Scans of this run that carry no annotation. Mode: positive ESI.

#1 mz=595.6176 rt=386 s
582.2932 27
549.3257 27
536.5387 24
519.2261 22
516.3492 23
515.3416 33
513.9754 23
439.9343 21
435.2184 22
409.6565 22
389.2369 25
388.2444 34
360.1820 31
357.1549 23
356.9970 21
356.9556 23
327.2079 23
326.1866 27
320.1449 22
312.1817 38
303.1519 27
271.1455 24
263.1161 23
254.1183 26
246.1035 26
233.1493 27
225.1839 27
224.1636 82
214.1272 21
210.1452 100
191.0406 22
185.1272 27
182.0564 22
153.9951 25
117.0686 25
108.0829 25

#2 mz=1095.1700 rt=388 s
607.3500 3
606.3402 14
605.3387 50
604.3816 5
603.3779 47
602.3763 100
600.3596 5
516.3488 10
515.3436 23

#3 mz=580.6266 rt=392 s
578.3128 3
577.3159 4
516.3441 6
515.3448 17
388.2441 5
225.1669 11
224.1631 100
211.1516 6
210.1475 46
196.1302 5

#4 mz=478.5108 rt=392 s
462.2808 17
453.2766 17
449.2856 38
448.2704 28
439.0207 23
436.1112 19
435.2622 31
434.3089 24
434.2560 100
433.2632 19
421.2434 16
416.3082 15
412.2735 21
406.2162 38
401.2944 21
383.0005 16
381.3067 20
367.2810 16
360.1846 15
357.2338 15
342.1757 15
330.1515 15
329.1947 33
309.6797 21
308.2172 19
286.1542 21
267.0848 15
239.1516 17
223.0643 21
203.1347 18
199.0827 15
191.0103 16
186.1275 19
181.1179 18
145.1070 22
145.0591 16

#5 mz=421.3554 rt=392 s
419.2758 100
419.1861 6
416.1255 6
414.7588 7
404.1895 8
388.2169 10
387.2025 21
386.2160 13
385.2102 35
381.3940 11
365.8562 11
364.2480 8
360.8685 7
357.1812 7
350.8764 8
349.2346 7
307.1526 7
295.8653 8
289.1364 8
288.0929 7
286.0801 7
282.1961 11
276.1122 8
274.2144 7
264.2017 8
252.0922 7
232.0507 9
225.1405 8
215.1358 8
195.0214 11
158.0588 8
156.8852 6
144.9609 7
126.0597 6
109.1010 7
75.0938 8

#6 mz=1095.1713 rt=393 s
606.3403 9
605.3430 24
604.3868 10
603.3808 35
602.3774 100
601.3663 6
600.3594 26
516.3398 5
515.3497 10
248.1241 3

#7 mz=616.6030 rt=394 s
515.3471 20
493.2507 39
465.3264 19
465.0616 21
463.2749 62
393.2002 26
381.1737 38
380.1689 56
379.1719 61
378.2293 27
376.1713 22
367.1588 41
355.2566 54
335.1906 26
335.1266 37
321.0213 20
308.1683 28
290.1644 19
289.1454 65
268.1004 19
267.0960 20
264.1588 30
255.0805 23
253.1074 19
253.0675 100
250.1373 24
248.0922 23
246.1466 50
225.1687 30
224.1642 74
222.1115 20
210.1490 52
206.1520 21
205.1048 22
196.1713 68
124.1116 24

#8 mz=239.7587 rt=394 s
229.0627 67
227.1333 48
225.1450 100
223.0643 35
218.1369 100
204.1165 76
203.1138 54
201.1008 50
197.1279 44
197.0233 49
190.0956 53
190.0216 43
189.7885 40
189.1011 63
182.0966 52
168.0894 39
165.1000 38
163.2033 49
159.1112 37
157.0822 35
157.0198 37
147.1033 42
137.0730 59
129.0554 45
118.0632 49

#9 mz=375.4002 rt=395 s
373.2123 82
373.1613 47
356.2299 37
335.1738 44
331.2402 39
326.1931 58
325.1590 46
320.1586 37
308.1693 26
307.1633 73
301.0452 36
296.1714 35
295.1633 79
289.1415 100
285.1113 37
271.9550 42
263.2739 36
261.1988 35
256.1679 37
239.9304 50
235.1250 44
227.0580 50
213.0916 40
196.0813 37
187.0569 34
186.9834 43
166.8635 56
147.0428 62
146.1033 39
143.0814 43
105.0775 48

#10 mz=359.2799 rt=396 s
357.2025 91
357.1258 67
354.0210 47
342.2228 46
341.1994 64
339.2257 49
332.2511 42
327.1675 56
324.1671 90
323.1990 49
323.1617 100
319.2257 44
309.9691 49
302.9711 46
298.0454 48
294.7465 44
293.3169 47
291.2010 59
288.9238 45
285.0271 41
279.1486 42
276.1414 44
275.1668 42
269.1858 42
229.0753 50
226.0485 42
220.9315 44
193.1167 82
185.0754 42
181.1014 72
163.1089 50
149.1348 48
145.0971 47
145.0660 56
100.0719 41
97.0995 43

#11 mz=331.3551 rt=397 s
329.2488 40
329.2042 51
318.6719 56
310.1198 82
309.6733 67
293.2177 32
289.1388 39
264.0912 45
252.1233 46
238.7543 48
231.1690 46
224.0933 48
211.1642 41
203.1764 40
188.0658 55
183.1207 55
149.0206 60
145.0995 43
142.0715 41
140.9164 40
135.0477 52
133.0967 39
133.0618 56
113.0579 53
105.0672 100
100.1117 61
97.0947 51

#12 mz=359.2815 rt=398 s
357.1937 17
343.2489 13
340.3625 11
339.0203 18
338.3062 11
324.1609 22
323.1988 14
323.1589 100
323.0915 10
321.1202 12
320.2365 13
319.6813 12
308.1954 13
295.1017 12
273.0780 17
263.1024 13
260.2217 14
259.0963 10
257.0919 10
248.1297 14
243.1400 14
229.0811 12
214.0742 10
209.0701 11
204.8279 12
185.1367 12
182.1042 10
168.0890 11
159.1108 12
158.9688 16
145.0971 15
131.0860 15
117.0693 13

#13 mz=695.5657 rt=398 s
363.1450 3
362.1370 5
361.1342 26
360.1413 29
359.1374 100
323.1574 4

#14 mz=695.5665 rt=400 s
362.1347 4
361.1341 38
360.1409 20
359.1370 100
357.1938 7
355.1971 4
323.1568 5

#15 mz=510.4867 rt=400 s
508.5387 40
508.4355 24
508.3582 30
508.3240 35
507.3267 34
489.2156 28
474.3230 24
451.2595 40
450.2610 56
446.1356 25
429.2846 26
425.0980 24
421.1237 29
411.1038 32
397.2734 36
397.1822 27
394.0872 24
388.3333 28
388.2437 100
302.9777 25
299.7824 24
276.1927 25
237.0967 45
210.1330 24
185.0833 25
175.1159 28
171.0609 24
166.0263 27
158.1233 30
157.1066 29
151.0336 24
146.1126 30
140.0539 24
132.0537 26
127.0734 24
99.0434 27

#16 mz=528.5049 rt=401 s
526.2757 11
510.2811 31
487.2064 9
470.2500 10
469.2698 19
468.2725 38
450.2599 10
428.2709 7
414.2064 13
414.1827 8
391.1560 10
389.1772 9
388.1728 26
377.1755 8
376.1717 8
360.1693 7
359.1657 13
358.1552 9
329.1544 9
328.1479 15
319.1327 11
316.1475 13
306.1626 9
299.1524 8
294.1594 9
278.0981 18
266.0924 17
265.0919 100
220.0955 7
218.0760 7
206.0739 17
205.0701 29
192.0568 7
183.0861 12
162.0498 8
136.0393 8

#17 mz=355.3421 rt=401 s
353.3419 53
353.2878 60
353.2145 46
349.2340 54
339.2003 52
338.3213 52
336.1216 70
326.3476 49
319.2209 100
317.6925 53
317.1784 80
316.6851 99
313.1796 52
301.0763 52
294.1624 70
275.2000 66
274.2601 66
268.2563 62
267.1754 60
252.1549 68
251.0850 53
226.0876 56
210.1417 57
193.8807 58
185.1270 48
184.1913 68
177.1601 48
173.0579 56
173.0395 84
171.0820 73
161.0924 54
153.0703 53
151.0387 66
133.0619 63
130.0744 53
129.0529 52

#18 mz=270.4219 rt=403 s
268.1848 61
248.9708 52
240.0815 70
228.1988 49
227.1391 59
221.0448 52
213.1381 51
210.1882 63
209.1943 97
209.0848 54
205.1901 49
194.0554 72
193.0809 73
192.1794 75
191.1779 42
189.0133 61
183.0240 62
181.1846 54
172.0673 68
172.0386 54
161.0495 58
155.9891 54
149.1276 100
136.1160 68
125.1275 55
121.0984 62
117.0426 66
111.8553 66
109.0988 51

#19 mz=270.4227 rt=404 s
247.8914 19
245.7501 20
229.2035 16
228.1924 17
227.2007 39
223.1944 16
210.1877 35
209.1868 100
205.1242 17
195.0666 19
192.1817 39
191.1775 96
181.1173 16
180.0771 23
161.0921 17
153.1415 24
153.1205 18
152.1507 17
149.1351 24
143.9417 16
143.1359 16
139.1044 22
136.1227 23
135.1140 34
126.1331 22
125.1339 16
125.0961 20
123.1120 18
121.0967 27
115.0703 20
114.9806 18
111.1155 16
109.0986 19
107.0906 22

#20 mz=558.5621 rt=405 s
556.3042 18
542.6350 18
540.4202 18
532.3463 21
519.3242 17
511.0187 16
500.3302 16
499.3306 30
498.3172 100
494.3520 16
494.2767 24
492.3410 20
479.9385 16
475.3620 20
470.2452 17
456.1945 25
455.2929 17
454.2883 46
452.2849 19
384.2699 22
293.1667 18
283.1554 17
277.1837 21
273.1010 22
266.1742 16
248.0857 17
220.1105 17
209.0758 19
205.0643 40
194.0772 20
176.1047 19
156.0807 18
147.1077 18
145.1018 19
139.1198 20
119.0833 20

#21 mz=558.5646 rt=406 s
556.4720 33
555.4376 31
551.2273 37
543.3465 51
500.3289 46
498.3098 100
497.2619 30
495.3602 33
494.3757 50
455.2973 32
454.2746 31
427.1920 30
415.9246 53
368.3401 30
344.0980 33
334.7174 33
318.6923 33
309.6776 39
301.1615 40
294.1652 48
286.1931 33
267.1810 56
263.2632 31
259.1309 39
251.1724 37
250.1643 31
247.2022 34
247.1459 37
230.1982 31
225.0707 31
214.1028 40
209.1991 30
209.0379 32
184.0935 35
182.0474 35
164.9151 33

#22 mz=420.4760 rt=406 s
418.2507 30
403.1201 37
400.2050 39
392.2789 37
387.2941 50
382.3253 39
380.6890 34
343.1638 71
339.1917 39
318.6816 82
310.1890 36
309.6951 39
309.6686 40
307.2104 38
300.2368 39
283.1593 66
268.1283 41
266.1445 61
265.1453 100
251.1283 72
234.1122 38
219.0810 45
188.0235 39
184.0746 38
176.1176 46
174.9813 37
169.0988 39
135.0520 48
132.0832 49
107.0876 32
91.0127 39

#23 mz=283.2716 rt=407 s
281.1351 45
279.0946 36
266.1639 53
265.1458 100
263.1664 36
256.1256 47
251.1913 31
240.2008 33
209.1933 33
201.0857 30
185.0884 38
165.0327 38
157.0140 30
137.0246 31
121.1110 43
99.9821 32
95.0486 32

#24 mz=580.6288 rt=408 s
555.2059 4
515.3520 6
449.3181 4
431.7738 4
371.2561 8
369.1313 5
364.8734 4
362.1912 4
355.1143 3
339.2214 3
329.2072 4
308.1460 4
287.2345 3
285.1441 4
275.1399 4
268.2817 5
266.1415 4
260.1347 3
240.1577 3
226.1371 5
225.1702 14
224.1971 5
224.1626 74
216.0933 5
212.1480 7
212.1248 4
211.1481 19
210.1476 100
195.1624 3
191.1745 3
182.1136 4
181.1055 4
170.1176 3
168.1007 8
152.0726 13
142.1175 4

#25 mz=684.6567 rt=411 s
682.2513 5
681.3795 5
668.2665 6
636.3606 5
620.3995 5
617.3957 36
616.3927 100
604.3231 5
581.3020 5
534.2252 5
525.6823 5
509.2699 7
507.2154 5
504.2978 5
503.3044 10
409.2280 5
398.1024 5
394.3080 6
378.2155 6
377.2466 5
377.2159 7
376.2106 34
342.1265 5
337.1905 5
329.1566 5
264.1618 5
262.1376 17
243.1459 5
224.1635 8
210.1426 5
189.0893 5
186.0807 5
176.1336 5
156.1427 5
142.0760 5
95.9139 5

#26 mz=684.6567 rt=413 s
681.4299 8
679.3434 8
679.2553 8
638.0594 8
637.1600 10
620.3768 8
620.2469 8
619.4039 8
618.3942 11
617.4664 9
617.3990 46
616.3940 100
605.1853 8
563.8626 8
510.2726 8
509.3381 7
508.3193 8
505.2419 8
503.3017 19
491.1941 8
472.2455 8
448.2440 9
442.4367 8
377.2486 10
377.2086 12
376.2089 25
371.2453 9
310.0952 8
279.0621 8
268.8789 9
265.9537 8
263.1455 9
262.1411 37
246.1497 14
206.0772 10
160.0333 8

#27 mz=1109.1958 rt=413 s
1107.4896 4
943.3011 3
877.0266 4
863.2216 3
844.5226 4
816.9548 3
758.3289 3
637.3810 3
621.0240 3
620.3959 7
618.4028 13
618.1475 3
617.3926 41
616.3933 100
616.3118 4
616.1801 3
602.3730 3
544.0671 4
515.3407 6
426.3299 4
377.2116 3
376.2036 3
362.9193 3
262.1378 6
210.1505 3

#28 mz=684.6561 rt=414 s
682.3856 41
681.3811 48
619.3696 9
618.3897 14
617.3944 39
616.3918 100
599.2283 7
597.2086 7
596.2244 10
594.2897 7
593.2421 11
559.3689 10
525.1360 7
517.0599 10
507.2702 9
506.2310 7
504.3189 7
503.3121 9
475.2104 7
464.2585 7
459.2046 8
447.2295 7
425.2196 10
415.1998 7
377.2659 7
376.2082 44
337.1509 8
303.1616 12
279.1527 7
262.1415 12
252.1328 7
244.1216 7
224.0694 7
201.0919 7
187.0785 8
138.0565 9

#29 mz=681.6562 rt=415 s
679.3647 9
678.3601 36
666.2155 6
633.3569 6
632.3586 8
618.3971 12
617.3972 41
616.3919 100
616.1177 6
614.3209 6
607.2181 5
605.2023 7
602.7009 6
593.2333 12
589.1923 6
552.2708 7
507.2902 15
504.3035 7
503.3079 8
489.2938 6
426.2132 20
425.2126 28
417.2170 7
414.2026 5
399.2391 6
376.2056 8
367.2266 5
354.2716 5
349.2113 6
262.1391 14
251.1250 11
224.1637 16
222.1493 5
221.2220 5
196.1674 6
126.0035 6

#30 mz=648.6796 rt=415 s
647.1130 23
646.3405 40
620.3853 24
603.3635 24
602.3690 26
572.2375 26
564.2168 26
535.3522 32
507.7987 24
507.2922 40
503.2916 25
490.2958 51
489.2912 48
488.9473 27
480.7236 34
475.2785 34
424.3026 26
411.2032 23
409.2436 43
408.2341 40
395.2218 26
363.2084 34
362.1896 100
354.2491 26
352.1811 23
323.8144 25
267.1174 55
253.7814 29
248.1242 87
247.1402 23
229.1343 33
224.1572 50
210.1417 30
197.1273 23
181.0959 27
137.0925 24

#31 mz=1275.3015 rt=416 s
1181.8489 3
1020.9465 4
951.2253 3
725.1165 4
682.3809 4
679.3442 4
678.3605 5
652.1796 4
648.4146 3
632.3420 3
622.7516 3
621.9574 3
621.2976 3
621.2381 4
620.3495 4
619.3480 19
618.4017 6
617.3961 54
617.1310 5
616.3885 100
615.6810 5
615.3996 5
614.3635 3
595.3957 4
527.2352 3
516.3460 4
442.8174 3
430.0808 3
376.2035 3
356.9094 4

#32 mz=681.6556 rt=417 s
679.3710 21
678.3607 56
665.2894 7
641.2399 8
633.3434 8
632.3593 10
617.4527 7
617.3949 35
616.3929 100
612.3630 8
605.1958 10
596.2355 8
595.2523 8
594.2361 7
593.2381 14
579.2194 8
533.2101 8
508.2893 8
507.2933 17
504.2997 10
503.3112 9
503.2357 7
477.3051 7
460.3778 7
425.2120 36
378.2248 7
376.2045 21
356.2633 7
297.1515 8
296.1213 7
262.1347 15
194.1550 7
189.1088 7
163.1444 9
163.1190 7
151.0777 8

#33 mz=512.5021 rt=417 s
510.2996 5
510.2354 6
509.2267 11
491.2161 5
477.3446 5
452.2805 5
448.7581 6
430.1057 6
404.2325 5
396.2477 6
389.2480 21
388.2973 5
388.2433 100
378.0236 5
365.4406 6
338.2405 5
328.1435 7
312.0429 5
301.7877 5
300.1169 7
276.1881 8
274.1379 8
272.1287 5
269.1498 5
242.1730 5
217.1509 5
196.0867 5
162.0534 6
157.0967 6
151.0924 5
149.0764 6
148.0699 5
127.0752 5
100.0520 5
99.0435 5
96.9986 5

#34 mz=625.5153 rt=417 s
594.3574 5
583.2772 9
580.3886 14
576.2288 5
532.2595 5
513.0362 5
512.4730 5
491.2365 6
474.2410 5
444.3053 6
381.1988 5
372.2561 9
371.2507 14
365.0071 5
357.2361 5
355.2575 7
340.2138 6
322.1873 6
271.1612 5
267.1167 5
240.1583 6
227.1338 6
225.1694 8
224.1610 70
211.1507 14
210.1470 100
196.1285 5
182.1553 5
181.1174 5
176.0863 6
167.0939 5
152.0665 7
143.1248 6
142.1142 5
139.0730 5
138.1266 5

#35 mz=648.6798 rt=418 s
603.3723 7
602.3729 16
535.3353 7
521.3185 12
508.3054 8
507.3031 8
502.3246 6
490.3002 7
489.2921 19
475.2782 20
447.2438 6
410.2294 6
409.2373 17
408.2332 77
394.2204 22
381.2084 6
380.2021 13
377.2343 13
363.1950 19
362.1914 100
324.1754 7
295.1687 7
294.1668 7
268.1237 13
267.1187 28
262.1389 14
252.1208 10
249.1270 7
248.1236 63
246.1436 7
232.1311 14
224.1657 15
210.1483 10
197.0801 7
168.0984 7
137.0973 6

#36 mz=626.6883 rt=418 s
606.8953 4
581.4047 11
580.3959 20
572.1525 4
566.2801 4
566.2374 5
560.2684 4
521.2493 5
478.2900 4
477.2943 5
476.2367 4
452.3035 4
417.2925 6
395.8119 4
371.2535 15
357.2336 8
355.2556 5
354.2833 4
354.2346 10
349.1837 5
341.2081 5
340.2124 14
329.2007 4
322.1991 3
250.1022 4
248.0892 4
232.1322 6
226.1603 6
225.1631 12
224.1647 57
211.1492 13
210.1478 100
202.7659 5
157.0844 4
152.0697 9
143.1289 4

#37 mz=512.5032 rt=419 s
510.1966 5
509.8236 5
509.2224 5
508.9798 6
503.6915 6
503.2450 7
493.5716 6
492.2495 5
481.8111 6
477.3185 5
445.3045 5
437.1042 5
411.2158 5
408.7863 6
396.2618 5
393.3178 5
390.2447 6
389.2468 17
388.2440 100
370.8584 5
366.2644 6
341.1710 6
319.6852 6
310.1585 5
278.1092 6
276.1942 29
274.1400 5
270.9452 6
270.1728 5
247.0922 6
201.1230 6
190.8725 5
186.1055 5
185.1325 6
185.0565 5
127.0758 9

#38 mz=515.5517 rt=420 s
512.3154 5
499.1861 5
496.2385 4
466.7696 6
449.1838 5
448.2986 5
437.1079 4
426.2845 5
390.2501 7
389.2473 38
388.7217 5
388.2433 100
384.7694 5
380.3405 5
370.2375 4
356.2068 4
318.0930 5
316.1901 7
290.1695 6
276.1905 12
274.1376 5
257.2451 4
253.0528 4
234.0793 5
225.0712 5
201.1566 5
197.1496 5
194.1077 5
191.1775 6
185.1375 4
168.0889 5
159.9703 5
151.0238 5
149.1298 4
133.0962 4
121.0653 5

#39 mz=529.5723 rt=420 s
527.4042 12
526.3583 16
515.1971 18
510.3039 15
508.1261 12
497.8267 17
495.2603 12
483.3054 14
464.7556 13
454.8271 12
451.2230 12
444.2968 19
427.2629 16
424.3026 17
418.1198 14
414.3039 12
390.2493 18
389.2475 26
388.2438 100
387.2715 12
382.7386 12
370.9270 12
369.1777 14
366.1788 12
352.8910 17
348.1375 15
329.1570 12
322.1158 14
277.2534 12
273.1865 17
258.1331 15
256.0561 14
245.1111 14
204.8849 17
183.0883 11
150.0838 14

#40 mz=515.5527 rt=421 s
513.3003 6
512.3498 4
512.2943 5
488.3435 4
487.8775 4
469.3427 4
454.7453 4
454.2858 5
433.2464 4
393.1585 4
390.2502 8
389.2460 29
388.2971 6
388.2427 100
381.1704 4
370.2296 5
350.9602 4
345.3614 5
332.7035 5
311.0902 4
299.1241 5
292.2196 4
276.1915 13
275.1429 6
273.2878 4
226.9462 4
223.1314 4
216.9245 4
215.1697 4
200.1414 4
183.9855 5
179.2313 5
146.9650 4
141.0979 6
129.0795 5
119.0809 4

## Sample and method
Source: Cyanobacteria
Acquired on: maXis
Preparation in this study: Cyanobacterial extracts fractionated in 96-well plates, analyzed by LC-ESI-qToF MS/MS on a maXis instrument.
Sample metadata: method: LC-ESI-qToF MS/MS, maXis
Project: Cyanobacteria
Accession: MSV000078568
